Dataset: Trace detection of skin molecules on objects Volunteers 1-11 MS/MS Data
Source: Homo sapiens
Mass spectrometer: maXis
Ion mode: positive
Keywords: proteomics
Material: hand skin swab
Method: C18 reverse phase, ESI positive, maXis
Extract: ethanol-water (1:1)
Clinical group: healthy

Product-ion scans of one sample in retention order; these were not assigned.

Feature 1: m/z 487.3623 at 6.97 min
**Tall, >30%** 487.3575
**Medium, 5-30%** 113.1391,121.1085,133.0875,135.0680,143.1031,166.0850,195.1286,246.1516,278.1983,287.2102,289.1685,301.2097,377.2614,377.7947,379.1761,413.9255,438.8681,449.2366,453.2987,484.7834,485.3422

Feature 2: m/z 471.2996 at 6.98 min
**Tall, >30%** 89.0644,109.0660,127.1552,147.1208,161.1321,187.1468,192.1369,195.1196,283.1931,311.2854,347.2681,363.8392,367.3035,373.2085,387.7285,391.3409,409.1847,429.1520,462.2370,469.2963,469.3710,469.4055

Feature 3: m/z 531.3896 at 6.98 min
**Tall, >30%** 529.3351,531.3873
**Medium, 5-30%** 87.0451,133.0875,184.1011,187.0978,283.2835,298.1866,304.1473,327.2284,349.2240,355.2386,383.2418,391.1982,435.3669,446.2822,497.8010,505.3017,505.8026,511.3553,528.3461,529.4118

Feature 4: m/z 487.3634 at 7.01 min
**Tall, >30%** 487.3579
**Medium, 5-30%** 121.1019,131.1125,154.9293,171.1181,184.1686,189.1273,208.1349,272.1673,274.1791,275.1118,339.7448,347.2347,355.1811,391.3398,403.1722,420.1967,421.2141,442.1951,454.2967,455.3613,485.3065

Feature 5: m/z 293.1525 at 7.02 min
**Tall, >30%** 143.0464,161.0577,263.0990
**Medium, 5-30%** 99.0468,103.0330,136.0548,144.0519,145.0155,162.0654,250.9526,260.1727,264.1093
**Short, <5%** 192.2477,226.8263

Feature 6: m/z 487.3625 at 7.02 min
**Tall, >30%** 487.3602
**Medium, 5-30%** 350.2291,467.8265,485.3136
**Short, <5%** 113.0971,133.0809,134.9643,135.0568,138.9303,141.0575,156.1351,268.0624,276.1559,339.2471,347.0873,392.3524,397.1932,398.1997,418.1983,420.2071,445.1579,465.3262

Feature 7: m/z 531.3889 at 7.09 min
**Tall, >30%** 531.3872
**Medium, 5-30%** 529.3365
**Short, <5%** 133.1015,201.1394,235.1474,280.1794,297.1817,313.2118,330.2013,347.2576,352.1409,409.2599,414.7764,443.1999,453.3822,460.2217,470.3634,482.3657,482.8332,511.0099,522.7650,528.4092

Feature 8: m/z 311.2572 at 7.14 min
**Tall, >30%** 311.2554
**Medium, 5-30%** 97.1007,150.8765,163.1150,185.1579,185.8866,209.1865,209.9092,214.9238,215.0229,231.2686,273.1943,285.1790,285.2822,304.1926,307.0193,309.1293,309.2326
**Short, <5%** 210.1945,216.9111,285.9208,309.0578

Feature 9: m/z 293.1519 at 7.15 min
**Tall, >30%** 143.0458,197.0225,224.1350,263.1047,288.1886
**Medium, 5-30%** 97.0674,226.9487,227.0206,243.0164,264.1104,285.1747,291.2896

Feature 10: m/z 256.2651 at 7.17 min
**Tall, >30%** 256.2641
**Medium, 5-30%** 97.0713,111.9198,116.1032,130.1170,136.0570,139.1130,172.1710,178.9849,232.0255,236.9348,250.0520,252.2647
**Short, <5%** 176.8290

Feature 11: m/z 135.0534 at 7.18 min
**Tall, >30%** 135.0513,135.0734
**Medium, 5-30%** 134.9528,135.0941,135.1169

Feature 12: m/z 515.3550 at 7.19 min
**Tall, >30%** 513.3554,515.3559
**Medium, 5-30%** 89.0721,101.0581,135.1145,171.1003,188.1053,233.0964,239.1597,262.9099,353.2877,402.3109,427.2433,430.1711,433.9041,435.2126,435.3661,456.3177,498.5522,512.2950,512.3443,513.4178
